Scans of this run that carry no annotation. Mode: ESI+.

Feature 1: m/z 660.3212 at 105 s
m/z: 159.040 | i: 1361 / m/z: 171.043 | i: 5356 / m/z: 172.044 | i: 1047 / m/z: 203.111 | i: 1248 / m/z: 256.142 | i: 2622 / m/z: 284.141 | i: 4331 / m/z: 288.100 | i: 1062 / m/z: 367.186 | i: 1475 / m/z: 373.197 | i: 10000 / m/z: 374.200 | i: 2605 / m/z: 458.185 | i: 1147 / m/z: 543.275 | i: 1379 / m/z: 571.269 | i: 2201 / m/z: 660.324 | i: 1312.

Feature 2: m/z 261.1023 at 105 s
m/z: 98.010 | i: 476 / m/z: 98.926 | i: 10000 / m/z: 107.002 | i: 2625 / m/z: 116.941 | i: 3286 / m/z: 119.005 | i: 654 / m/z: 134.955 | i: 1937 / m/z: 136.035 | i: 3335 / m/z: 152.968 | i: 668 / m/z: 154.037 | i: 1246 / m/z: 155.044 | i: 812 / m/z: 176.973 | i: 784 / m/z: 182.978 | i: 502 / m/z: 200.988 | i: 472.

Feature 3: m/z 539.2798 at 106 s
m/z: 70.007 | i: 1581 / m/z: 127.044 | i: 10000 / m/z: 155.045 | i: 8931 / m/z: 171.044 | i: 781 / m/z: 215.112 | i: 5942 / m/z: 216.115 | i: 1131 / m/z: 250.095 | i: 943 / m/z: 268.110 | i: 2198 / m/z: 272.138 | i: 1098 / m/z: 325.136 | i: 1805 / m/z: 385.197 | i: 4211 / m/z: 482.258 | i: 2056 / m/z: 483.258 | i: 838 / m/z: 539.280 | i: 5278.

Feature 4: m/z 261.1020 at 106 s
m/z: 70.007 | i: 648 / m/z: 98.010 | i: 1044 / m/z: 98.926 | i: 10000 / m/z: 107.002 | i: 4128 / m/z: 113.025 | i: 495 / m/z: 116.941 | i: 3914 / m/z: 119.005 | i: 592 / m/z: 134.956 | i: 2048 / m/z: 136.035 | i: 3486 / m/z: 152.971 | i: 776 / m/z: 154.036 | i: 1989 / m/z: 155.044 | i: 1063 / m/z: 194.989 | i: 561 / m/z: 261.102 | i: 765.

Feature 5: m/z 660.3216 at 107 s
m/z: 143.042 | i: 703 / m/z: 159.041 | i: 1470 / m/z: 171.042 | i: 4199 / m/z: 203.111 | i: 871 / m/z: 243.075 | i: 737 / m/z: 256.144 | i: 2883 / m/z: 284.141 | i: 3757 / m/z: 288.104 | i: 1747 / m/z: 373.197 | i: 10000 / m/z: 374.203 | i: 2206 / m/z: 458.183 | i: 1227 / m/z: 543.271 | i: 724 / m/z: 571.275 | i: 2415 / m/z: 660.319 | i: 1071.

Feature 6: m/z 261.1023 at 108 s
m/z: 70.007 | i: 759 / m/z: 91.003 | i: 1140 / m/z: 98.009 | i: 1169 / m/z: 98.925 | i: 10000 / m/z: 107.002 | i: 6460 / m/z: 108.005 | i: 833 / m/z: 113.026 | i: 852 / m/z: 116.941 | i: 5210 / m/z: 134.955 | i: 2310 / m/z: 136.035 | i: 6440 / m/z: 152.969 | i: 848 / m/z: 154.037 | i: 2445 / m/z: 155.044 | i: 1680 / m/z: 261.101 | i: 1238.

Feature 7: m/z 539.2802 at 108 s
m/z: 70.008 | i: 1687 / m/z: 127.044 | i: 9160 / m/z: 128.047 | i: 737 / m/z: 155.045 | i: 10000 / m/z: 156.048 | i: 1145 / m/z: 215.113 | i: 5981 / m/z: 216.120 | i: 711 / m/z: 250.093 | i: 904 / m/z: 268.109 | i: 2440 / m/z: 325.137 | i: 2297 / m/z: 385.199 | i: 2822 / m/z: 386.201 | i: 900 / m/z: 482.255 | i: 1161 / m/z: 539.280 | i: 3916.

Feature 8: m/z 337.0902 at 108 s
m/z: 86.007 | i: 1226 / m/z: 98.925 | i: 833 / m/z: 120.037 | i: 10000 / m/z: 121.040 | i: 1283 / m/z: 136.034 | i: 829 / m/z: 143.042 | i: 1316 / m/z: 171.043 | i: 1520 / m/z: 175.084 | i: 870 / m/z: 177.070 | i: 1729 / m/z: 197.946 | i: 1025 / m/z: 256.943 | i: 1221 / m/z: 261.104 | i: 1426 / m/z: 274.953 | i: 1213 / m/z: 292.968 | i: 1417.

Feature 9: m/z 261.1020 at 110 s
m/z: 98.010 | i: 537 / m/z: 98.926 | i: 10000 / m/z: 107.002 | i: 2241 / m/z: 113.026 | i: 493 / m/z: 116.941 | i: 5122 / m/z: 134.956 | i: 2798 / m/z: 136.035 | i: 2404 / m/z: 152.969 | i: 621 / m/z: 154.037 | i: 783 / m/z: 158.962 | i: 833 / m/z: 176.977 | i: 906 / m/z: 182.974 | i: 471 / m/z: 200.952 | i: 425.

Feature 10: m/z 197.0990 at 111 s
m/z: 70.007 | i: 1294 / m/z: 72.881 | i: 1249 / m/z: 90.896 | i: 1687 / m/z: 98.926 | i: 6694 / m/z: 110.024 | i: 1534 / m/z: 116.942 | i: 3828 / m/z: 132.917 | i: 10000 / m/z: 138.027 | i: 5493 / m/z: 142.915 | i: 2502 / m/z: 150.931 | i: 9043 / m/z: 154.037 | i: 3989 / m/z: 155.938 | i: 2222 / m/z: 173.952 | i: 1281 / m/z: 195.057 | i: 1387.

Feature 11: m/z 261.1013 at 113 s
m/z: 98.926 | i: 10000 / m/z: 101.899 | i: 420 / m/z: 107.001 | i: 1181 / m/z: 116.941 | i: 3503 / m/z: 134.956 | i: 2578 / m/z: 136.035 | i: 919 / m/z: 152.970 | i: 798 / m/z: 154.035 | i: 716 / m/z: 158.962 | i: 1097 / m/z: 176.975 | i: 879 / m/z: 185.960 | i: 505 / m/z: 194.986 | i: 718 / m/z: 200.951 | i: 474.

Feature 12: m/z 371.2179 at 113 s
m/z: 84.027 | i: 2874 / m/z: 86.043 | i: 630 / m/z: 129.060 | i: 10000 / m/z: 130.064 | i: 814 / m/z: 139.047 | i: 671 / m/z: 144.988 | i: 589 / m/z: 163.006 | i: 704 / m/z: 222.097 | i: 605 / m/z: 223.082 | i: 673 / m/z: 240.110 | i: 2339 / m/z: 258.124 | i: 828 / m/z: 260.172 | i: 502 / m/z: 270.161 | i: 535 / m/z: 371.220 | i: 1339.

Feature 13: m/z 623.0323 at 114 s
m/z: 289.926 | i: 524 / m/z: 331.941 | i: 644 / m/z: 351.946 | i: 637 / m/z: 393.961 | i: 1411 / m/z: 413.967 | i: 1082 / m/z: 415.963 | i: 1121 / m/z: 455.980 | i: 1372 / m/z: 457.976 | i: 496 / m/z: 475.989 | i: 1737 / m/z: 477.984 | i: 3119 / m/z: 540.003 | i: 8052 / m/z: 541.006 | i: 830 / m/z: 558.014 | i: 3008 / m/z: 623.032 | i: 10000.

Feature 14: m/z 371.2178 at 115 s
m/z: 83.991 | i: 545 / m/z: 84.027 | i: 2169 / m/z: 86.044 | i: 419 / m/z: 98.927 | i: 657 / m/z: 129.060 | i: 10000 / m/z: 130.062 | i: 775 / m/z: 132.060 | i: 468 / m/z: 163.004 | i: 494 / m/z: 177.023 | i: 433 / m/z: 222.099 | i: 644 / m/z: 223.079 | i: 500 / m/z: 240.110 | i: 2092 / m/z: 258.124 | i: 970 / m/z: 371.218 | i: 946.

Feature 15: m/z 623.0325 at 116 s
m/z: 289.925 | i: 565 / m/z: 331.939 | i: 981 / m/z: 351.946 | i: 664 / m/z: 393.961 | i: 1650 / m/z: 413.968 | i: 1237 / m/z: 415.965 | i: 1081 / m/z: 455.981 | i: 1401 / m/z: 457.977 | i: 509 / m/z: 475.988 | i: 1857 / m/z: 477.984 | i: 3058 / m/z: 540.003 | i: 8760 / m/z: 541.007 | i: 883 / m/z: 558.014 | i: 3090 / m/z: 623.033 | i: 10000.

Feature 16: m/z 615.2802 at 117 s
m/z: 129.060 | i: 1016 / m/z: 150.020 | i: 820 / m/z: 209.063 | i: 686 / m/z: 222.099 | i: 519 / m/z: 240.112 | i: 1440 / m/z: 247.088 | i: 10000 / m/z: 248.092 | i: 1401 / m/z: 249.083 | i: 573 / m/z: 351.153 | i: 1147 / m/z: 369.164 | i: 1654 / m/z: 466.225 | i: 519 / m/z: 615.281 | i: 2891.

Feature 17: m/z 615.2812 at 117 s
m/z: 70.007 | i: 406 / m/z: 129.060 | i: 1000 / m/z: 150.021 | i: 959 / m/z: 181.064 | i: 497 / m/z: 209.064 | i: 665 / m/z: 222.097 | i: 806 / m/z: 240.111 | i: 1458 / m/z: 247.088 | i: 10000 / m/z: 248.092 | i: 1168 / m/z: 249.086 | i: 534 / m/z: 286.122 | i: 641 / m/z: 351.153 | i: 1175 / m/z: 369.165 | i: 2010 / m/z: 615.281 | i: 2417.

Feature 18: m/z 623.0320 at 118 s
m/z: 289.925 | i: 400 / m/z: 331.939 | i: 590 / m/z: 351.947 | i: 634 / m/z: 393.959 | i: 1351 / m/z: 413.969 | i: 1098 / m/z: 415.965 | i: 1146 / m/z: 455.981 | i: 1269 / m/z: 475.987 | i: 1582 / m/z: 477.985 | i: 3266 / m/z: 540.004 | i: 7776 / m/z: 541.006 | i: 845 / m/z: 558.013 | i: 3006 / m/z: 559.018 | i: 470 / m/z: 623.032 | i: 10000.

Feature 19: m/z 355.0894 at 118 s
m/z: 135.003 | i: 1234 / m/z: 144.990 | i: 1421 / m/z: 163.004 | i: 10000 / m/z: 164.007 | i: 877.

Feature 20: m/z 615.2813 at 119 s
m/z: 129.060 | i: 1425 / m/z: 150.020 | i: 993 / m/z: 181.065 | i: 558 / m/z: 209.064 | i: 719 / m/z: 222.097 | i: 586 / m/z: 240.110 | i: 1454 / m/z: 247.088 | i: 10000 / m/z: 248.091 | i: 1379 / m/z: 249.086 | i: 467 / m/z: 286.121 | i: 481 / m/z: 351.153 | i: 1368 / m/z: 369.165 | i: 1893 / m/z: 370.168 | i: 471 / m/z: 615.281 | i: 2430.

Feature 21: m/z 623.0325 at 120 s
m/z: 289.923 | i: 459 / m/z: 331.939 | i: 755 / m/z: 351.947 | i: 636 / m/z: 393.960 | i: 1372 / m/z: 413.966 | i: 916 / m/z: 415.964 | i: 1066 / m/z: 455.981 | i: 1439 / m/z: 457.978 | i: 378 / m/z: 475.989 | i: 1575 / m/z: 477.985 | i: 2851 / m/z: 540.003 | i: 7566 / m/z: 541.005 | i: 656 / m/z: 558.014 | i: 2572 / m/z: 623.033 | i: 10000.

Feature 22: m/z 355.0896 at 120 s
m/z: 116.989 | i: 458 / m/z: 135.003 | i: 1440 / m/z: 144.990 | i: 1144 / m/z: 163.004 | i: 10000 / m/z: 164.007 | i: 954.

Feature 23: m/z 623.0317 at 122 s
m/z: 289.924 | i: 477 / m/z: 331.938 | i: 658 / m/z: 351.945 | i: 654 / m/z: 393.960 | i: 1316 / m/z: 413.969 | i: 850 / m/z: 415.962 | i: 869 / m/z: 455.980 | i: 1310 / m/z: 457.979 | i: 512 / m/z: 475.988 | i: 1559 / m/z: 477.984 | i: 2661 / m/z: 540.003 | i: 7906 / m/z: 541.004 | i: 782 / m/z: 558.015 | i: 2504 / m/z: 623.032 | i: 10000.

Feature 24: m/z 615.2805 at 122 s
m/z: 70.008 | i: 541 / m/z: 129.060 | i: 1360 / m/z: 150.020 | i: 731 / m/z: 163.005 | i: 1334 / m/z: 181.064 | i: 447 / m/z: 209.064 | i: 549 / m/z: 240.112 | i: 1353 / m/z: 247.088 | i: 10000 / m/z: 248.091 | i: 1473 / m/z: 249.086 | i: 491 / m/z: 286.120 | i: 601 / m/z: 351.153 | i: 1076 / m/z: 369.164 | i: 1670 / m/z: 615.280 | i: 2324.

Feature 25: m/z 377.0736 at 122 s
m/z: 72.023 | i: 598 / m/z: 116.025 | i: 2800 / m/z: 129.060 | i: 453 / m/z: 135.003 | i: 484 / m/z: 136.035 | i: 10000 / m/z: 137.039 | i: 1105 / m/z: 149.021 | i: 616 / m/z: 163.004 | i: 1724 / m/z: 164.005 | i: 465 / m/z: 215.024 | i: 781 / m/z: 235.121 | i: 2021 / m/z: 292.968 | i: 849 / m/z: 377.075 | i: 1986.

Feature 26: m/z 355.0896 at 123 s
m/z: 116.989 | i: 428 / m/z: 135.003 | i: 1481 / m/z: 144.990 | i: 1170 / m/z: 163.004 | i: 10000 / m/z: 164.007 | i: 1125.

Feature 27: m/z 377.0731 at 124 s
m/z: 70.007 | i: 1083 / m/z: 98.925 | i: 578 / m/z: 110.024 | i: 733 / m/z: 116.025 | i: 2360 / m/z: 120.037 | i: 500 / m/z: 136.035 | i: 10000 / m/z: 137.038 | i: 1061 / m/z: 163.004 | i: 1304 / m/z: 190.095 | i: 576 / m/z: 197.012 | i: 497 / m/z: 235.121 | i: 2085 / m/z: 274.956 | i: 603 / m/z: 292.967 | i: 720 / m/z: 377.070 | i: 1300.

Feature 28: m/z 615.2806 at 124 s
m/z: 129.060 | i: 1095 / m/z: 150.020 | i: 868 / m/z: 163.004 | i: 1853 / m/z: 181.066 | i: 627 / m/z: 222.095 | i: 558 / m/z: 240.110 | i: 884 / m/z: 247.088 | i: 10000 / m/z: 248.091 | i: 1481 / m/z: 249.084 | i: 567 / m/z: 261.103 | i: 605 / m/z: 351.155 | i: 1331 / m/z: 369.165 | i: 1763 / m/z: 414.222 | i: 553 / m/z: 615.280 | i: 2469.

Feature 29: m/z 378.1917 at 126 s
m/z: 70.007 | i: 485 / m/z: 98.925 | i: 417 / m/z: 110.025 | i: 651 / m/z: 116.026 | i: 2434 / m/z: 120.037 | i: 464 / m/z: 129.062 | i: 417 / m/z: 136.035 | i: 10000 / m/z: 137.039 | i: 1327 / m/z: 163.005 | i: 1036 / m/z: 215.029 | i: 435 / m/z: 235.119 | i: 1909 / m/z: 292.966 | i: 999.

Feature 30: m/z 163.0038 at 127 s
m/z: 61.955 | i: 503 / m/z: 62.963 | i: 962 / m/z: 78.966 | i: 883 / m/z: 79.000 | i: 833 / m/z: 88.987 | i: 10000 / m/z: 96.959 | i: 610 / m/z: 104.954 | i: 495 / m/z: 107.001 | i: 847 / m/z: 116.989 | i: 4717 / m/z: 120.966 | i: 1141 / m/z: 135.003 | i: 2233 / m/z: 138.975 | i: 689 / m/z: 140.974 | i: 718 / m/z: 144.984 | i: 531.

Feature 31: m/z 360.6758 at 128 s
m/z: 84.027 | i: 2417 / m/z: 110.024 | i: 9585 / m/z: 116.026 | i: 8760 / m/z: 129.060 | i: 10000 / m/z: 130.064 | i: 1322 / m/z: 156.041 | i: 1432 / m/z: 163.042 | i: 1521 / m/z: 166.026 | i: 2228 / m/z: 176.085 | i: 1588 / m/z: 223.133 | i: 1370 / m/z: 226.094 | i: 1996 / m/z: 235.093 | i: 2042 / m/z: 253.108 | i: 1422 / m/z: 289.140 | i: 1588.

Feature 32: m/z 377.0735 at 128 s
m/z: 84.027 | i: 741 / m/z: 98.926 | i: 699 / m/z: 116.026 | i: 3127 / m/z: 120.036 | i: 1517 / m/z: 135.005 | i: 699 / m/z: 136.035 | i: 10000 / m/z: 137.038 | i: 705 / m/z: 149.024 | i: 1121 / m/z: 163.004 | i: 2300 / m/z: 164.007 | i: 952 / m/z: 235.120 | i: 1744 / m/z: 274.955 | i: 1440 / m/z: 292.968 | i: 1847 / m/z: 377.072 | i: 1420.

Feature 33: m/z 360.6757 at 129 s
m/z: 70.007 | i: 1118 / m/z: 84.027 | i: 1608 / m/z: 86.043 | i: 1272 / m/z: 110.025 | i: 10000 / m/z: 116.025 | i: 6372 / m/z: 129.060 | i: 8228 / m/z: 156.041 | i: 930 / m/z: 166.026 | i: 1488 / m/z: 176.086 | i: 1799 / m/z: 226.094 | i: 1704 / m/z: 235.095 | i: 1361 / m/z: 251.128 | i: 980 / m/z: 289.140 | i: 1434 / m/z: 337.136 | i: 1139.

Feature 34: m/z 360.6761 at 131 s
m/z: 70.007 | i: 1146 / m/z: 84.027 | i: 2069 / m/z: 86.043 | i: 1215 / m/z: 110.024 | i: 10000 / m/z: 116.025 | i: 7124 / m/z: 129.060 | i: 7876 / m/z: 156.040 | i: 1290 / m/z: 166.027 | i: 1293 / m/z: 176.085 | i: 2097 / m/z: 226.092 | i: 1801 / m/z: 235.095 | i: 1189 / m/z: 251.129 | i: 1041 / m/z: 289.140 | i: 1659 / m/z: 355.151 | i: 1080.

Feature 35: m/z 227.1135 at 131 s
m/z: 67.992 | i: 1384 / m/z: 71.987 | i: 894 / m/z: 86.007 | i: 7061 / m/z: 86.044 | i: 1350 / m/z: 114.009 | i: 4607 / m/z: 114.046 | i: 4077 / m/z: 125.028 | i: 852 / m/z: 135.004 | i: 760 / m/z: 136.071 | i: 3203 / m/z: 143.042 | i: 1495 / m/z: 153.100 | i: 1404 / m/z: 170.035 | i: 3762 / m/z: 199.116 | i: 2876 / m/z: 227.113 | i: 10000.

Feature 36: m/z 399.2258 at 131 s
m/z: 86.045 | i: 889 / m/z: 112.042 | i: 1081 / m/z: 115.041 | i: 1249 / m/z: 132.059 | i: 692 / m/z: 181.064 | i: 1775 / m/z: 209.064 | i: 2690 / m/z: 240.123 | i: 1081 / m/z: 251.091 | i: 1600 / m/z: 268.120 | i: 1212 / m/z: 269.104 | i: 1497 / m/z: 271.156 | i: 1062 / m/z: 286.131 | i: 10000 / m/z: 287.135 | i: 1306 / m/z: 399.225 | i: 6875.

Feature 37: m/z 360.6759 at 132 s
m/z: 70.007 | i: 918 / m/z: 83.990 | i: 770 / m/z: 84.027 | i: 1881 / m/z: 86.043 | i: 1129 / m/z: 110.025 | i: 10000 / m/z: 116.026 | i: 5479 / m/z: 129.060 | i: 7812 / m/z: 166.026 | i: 1030 / m/z: 176.085 | i: 1873 / m/z: 226.094 | i: 1942 / m/z: 235.095 | i: 1028 / m/z: 251.127 | i: 770 / m/z: 289.141 | i: 1378 / m/z: 337.136 | i: 965.

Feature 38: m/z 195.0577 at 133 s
m/z: 83.007 | i: 536 / m/z: 110.025 | i: 2410 / m/z: 123.000 | i: 1240 / m/z: 138.026 | i: 10000 / m/z: 139.029 | i: 764 / m/z: 150.931 | i: 465 / m/z: 195.058 | i: 3091.

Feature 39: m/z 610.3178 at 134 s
m/z: 70.007 | i: 811 / m/z: 155.048 | i: 1808 / m/z: 163.005 | i: 1035 / m/z: 171.042 | i: 918 / m/z: 187.075 | i: 2571 / m/z: 244.103 | i: 968 / m/z: 254.124 | i: 984 / m/z: 268.111 | i: 1085 / m/z: 325.136 | i: 720 / m/z: 357.165 | i: 3865 / m/z: 454.223 | i: 10000 / m/z: 455.224 | i: 2229 / m/z: 511.246 | i: 1676 / m/z: 610.319 | i: 2834.

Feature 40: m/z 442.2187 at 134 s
m/z: 70.008 | i: 1637 / m/z: 86.006 | i: 3252 / m/z: 86.043 | i: 1704 / m/z: 127.044 | i: 3430 / m/z: 143.042 | i: 1743 / m/z: 155.046 | i: 4321 / m/z: 171.043 | i: 3433 / m/z: 175.087 | i: 3232 / m/z: 183.116 | i: 1053 / m/z: 242.090 | i: 1096 / m/z: 303.159 | i: 1730 / m/z: 399.188 | i: 2576 / m/z: 416.219 | i: 10000 / m/z: 417.222 | i: 1912.

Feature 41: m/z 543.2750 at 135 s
m/z: 86.043 | i: 5996 / m/z: 148.022 | i: 2388 / m/z: 159.040 | i: 4600 / m/z: 163.003 | i: 2109 / m/z: 185.134 | i: 2433 / m/z: 187.040 | i: 10000 / m/z: 195.058 | i: 3130 / m/z: 226.092 | i: 2773 / m/z: 244.106 | i: 2549 / m/z: 247.106 | i: 4929 / m/z: 258.088 | i: 1992 / m/z: 272.138 | i: 2208 / m/z: 300.139 | i: 7109 / m/z: 373.160 | i: 5083.

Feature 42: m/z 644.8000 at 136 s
m/z: 163.004 | i: 2830 / m/z: 187.077 | i: 6899 / m/z: 244.107 | i: 3306 / m/z: 357.162 | i: 3154 / m/z: 411.051 | i: 2910 / m/z: 425.207 | i: 1927 / m/z: 429.061 | i: 10000 / m/z: 430.066 | i: 2018 / m/z: 453.067 | i: 3821 / m/z: 454.222 | i: 4324 / m/z: 471.074 | i: 2559 / m/z: 511.246 | i: 5693 / m/z: 605.140 | i: 2324 / m/z: 616.296 | i: 1892.

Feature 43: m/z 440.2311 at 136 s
m/z: 70.007 | i: 1539 / m/z: 86.006 | i: 1103 / m/z: 127.044 | i: 6138 / m/z: 143.042 | i: 1766 / m/z: 155.045 | i: 10000 / m/z: 156.049 | i: 1154 / m/z: 171.042 | i: 1558 / m/z: 183.116 | i: 1139 / m/z: 195.059 | i: 1938 / m/z: 213.095 | i: 905 / m/z: 240.148 | i: 1033 / m/z: 255.122 | i: 1016 / m/z: 416.217 | i: 1285 / m/z: 425.208 | i: 1003.

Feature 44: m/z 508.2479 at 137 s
m/z: 86.045 | i: 646 / m/z: 110.025 | i: 10000 / m/z: 111.028 | i: 637 / m/z: 138.026 | i: 847 / m/z: 166.027 | i: 698 / m/z: 195.058 | i: 6294 / m/z: 196.062 | i: 703 / m/z: 209.076 | i: 846 / m/z: 227.088 | i: 5234 / m/z: 228.092 | i: 726 / m/z: 241.050 | i: 765 / m/z: 391.199 | i: 3120 / m/z: 419.195 | i: 2235 / m/z: 508.248 | i: 5254.

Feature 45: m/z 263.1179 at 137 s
m/z: 70.007 | i: 711 / m/z: 98.926 | i: 512 / m/z: 103.006 | i: 1425 / m/z: 116.026 | i: 2583 / m/z: 120.037 | i: 10000 / m/z: 121.041 | i: 626.

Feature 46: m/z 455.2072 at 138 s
m/z: 70.007 | i: 1499 / m/z: 83.991 | i: 782 / m/z: 86.008 | i: 419 / m/z: 102.007 | i: 418 / m/z: 127.043 | i: 701 / m/z: 155.045 | i: 429 / m/z: 167.047 | i: 787 / m/z: 169.100 | i: 464 / m/z: 171.042 | i: 502 / m/z: 195.048 | i: 645 / m/z: 213.058 | i: 514 / m/z: 215.112 | i: 10000 / m/z: 216.116 | i: 1064 / m/z: 241.057 | i: 499.

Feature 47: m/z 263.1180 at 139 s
m/z: 70.007 | i: 724 / m/z: 98.925 | i: 535 / m/z: 103.006 | i: 1160 / m/z: 116.025 | i: 2659 / m/z: 120.037 | i: 10000 / m/z: 121.039 | i: 744.

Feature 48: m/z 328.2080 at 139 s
m/z: 70.007 | i: 2791 / m/z: 72.023 | i: 2391 / m/z: 84.027 | i: 855 / m/z: 86.043 | i: 9761 / m/z: 116.026 | i: 10000 / m/z: 117.030 | i: 1198 / m/z: 136.037 | i: 925 / m/z: 149.021 | i: 1357 / m/z: 183.118 | i: 1498 / m/z: 185.133 | i: 5532 / m/z: 192.927 | i: 1033 / m/z: 210.943 | i: 855 / m/z: 213.131 | i: 1160 / m/z: 229.132 | i: 822.

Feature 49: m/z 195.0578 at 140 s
m/z: 83.007 | i: 657 / m/z: 110.025 | i: 2305 / m/z: 122.999 | i: 1519 / m/z: 138.026 | i: 10000 / m/z: 139.029 | i: 660 / m/z: 195.057 | i: 2681.

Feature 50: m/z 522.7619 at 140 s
m/z: 70.007 | i: 1635 / m/z: 86.044 | i: 4851 / m/z: 129.060 | i: 2340 / m/z: 131.076 | i: 1774 / m/z: 148.022 | i: 2954 / m/z: 157.062 | i: 2012 / m/z: 185.059 | i: 2830 / m/z: 235.068 | i: 5234 / m/z: 240.111 | i: 1906 / m/z: 242.127 | i: 2859 / m/z: 332.131 | i: 10000 / m/z: 333.135 | i: 1764 / m/z: 373.161 | i: 1646 / m/z: 472.234 | i: 2769.

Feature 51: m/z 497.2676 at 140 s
m/z: 70.007 | i: 1126 / m/z: 86.043 | i: 532 / m/z: 127.044 | i: 3384 / m/z: 133.020 | i: 610 / m/z: 155.045 | i: 5269 / m/z: 156.047 | i: 488 / m/z: 171.042 | i: 600 / m/z: 213.060 | i: 1586 / m/z: 230.088 | i: 10000 / m/z: 231.091 | i: 1110.

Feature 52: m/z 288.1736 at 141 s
m/z: 72.023 | i: 690 / m/z: 86.043 | i: 10000 / m/z: 87.046 | i: 786 / m/z: 110.024 | i: 809 / m/z: 115.042 | i: 565 / m/z: 116.027 | i: 1816 / m/z: 118.041 | i: 1306 / m/z: 120.037 | i: 1462 / m/z: 129.060 | i: 2358 / m/z: 130.025 | i: 750 / m/z: 130.064 | i: 515 / m/z: 139.052 | i: 561 / m/z: 143.079 | i: 2161 / m/z: 175.078 | i: 1366.

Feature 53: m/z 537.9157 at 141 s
m/z: 86.007 | i: 1954 / m/z: 143.041 | i: 1997 / m/z: 145.022 | i: 3713 / m/z: 171.043 | i: 4099 / m/z: 173.022 | i: 6392 / m/z: 175.085 | i: 2299 / m/z: 187.078 | i: 1610 / m/z: 242.089 | i: 1758 / m/z: 288.064 | i: 3840 / m/z: 327.164 | i: 1617 / m/z: 331.147 | i: 3096 / m/z: 350.182 | i: 2805 / m/z: 399.188 | i: 3188 / m/z: 416.215 | i: 10000.

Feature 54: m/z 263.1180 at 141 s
m/z: 70.007 | i: 542 / m/z: 103.006 | i: 1309 / m/z: 116.025 | i: 2524 / m/z: 120.037 | i: 10000 / m/z: 121.041 | i: 799.

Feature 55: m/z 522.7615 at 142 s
m/z: 70.007 | i: 5234 / m/z: 86.044 | i: 5195 / m/z: 129.061 | i: 5513 / m/z: 131.077 | i: 2576 / m/z: 148.023 | i: 4741 / m/z: 157.061 | i: 2427 / m/z: 185.060 | i: 4028 / m/z: 187.076 | i: 5532 / m/z: 235.068 | i: 4812 / m/z: 242.125 | i: 3228 / m/z: 332.132 | i: 10000 / m/z: 357.164 | i: 6592 / m/z: 373.162 | i: 2671 / m/z: 472.237 | i: 2869.

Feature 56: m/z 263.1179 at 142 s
m/z: 70.007 | i: 681 / m/z: 103.005 | i: 1461 / m/z: 116.026 | i: 2083 / m/z: 120.037 | i: 10000 / m/z: 121.040 | i: 632.

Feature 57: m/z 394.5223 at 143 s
m/z: 70.007 | i: 1176 / m/z: 83.990 | i: 676 / m/z: 84.027 | i: 836 / m/z: 86.043 | i: 775 / m/z: 102.007 | i: 675 / m/z: 110.025 | i: 1818 / m/z: 120.037 | i: 1859 / m/z: 129.061 | i: 1282 / m/z: 148.022 | i: 833 / m/z: 217.102 | i: 944 / m/z: 223.130 | i: 1272 / m/z: 245.090 | i: 10000 / m/z: 246.093 | i: 1150 / m/z: 392.169 | i: 616.

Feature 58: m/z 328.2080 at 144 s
m/z: 70.007 | i: 2036 / m/z: 72.023 | i: 3118 / m/z: 86.043 | i: 6685 / m/z: 110.025 | i: 482 / m/z: 116.026 | i: 10000 / m/z: 117.029 | i: 444 / m/z: 120.037 | i: 491 / m/z: 185.133 | i: 4541 / m/z: 186.137 | i: 509 / m/z: 213.133 | i: 533 / m/z: 229.131 | i: 1327.

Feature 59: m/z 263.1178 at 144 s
m/z: 70.007 | i: 790 / m/z: 103.006 | i: 1284 / m/z: 116.025 | i: 3186 / m/z: 120.037 | i: 10000 / m/z: 121.040 | i: 714.

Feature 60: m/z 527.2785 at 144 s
m/z: 70.006 | i: 885 / m/z: 86.006 | i: 1045 / m/z: 127.044 | i: 1981 / m/z: 129.059 | i: 678 / m/z: 143.042 | i: 947 / m/z: 143.080 | i: 842 / m/z: 155.044 | i: 1783 / m/z: 163.005 | i: 1016 / m/z: 171.043 | i: 2346 / m/z: 187.076 | i: 10000 / m/z: 188.078 | i: 848 / m/z: 244.106 | i: 4111 / m/z: 357.165 | i: 6255 / m/z: 358.168 | i: 1320.

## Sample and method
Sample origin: Bacteroides vulgatus
Instrument: impact HD
Treatment: coffee extract
Extract: 50% methanol-water
Strain: ATCC 8482
Medium: diluted BHI
Setting: anaerobic
Time: 48 h
Title: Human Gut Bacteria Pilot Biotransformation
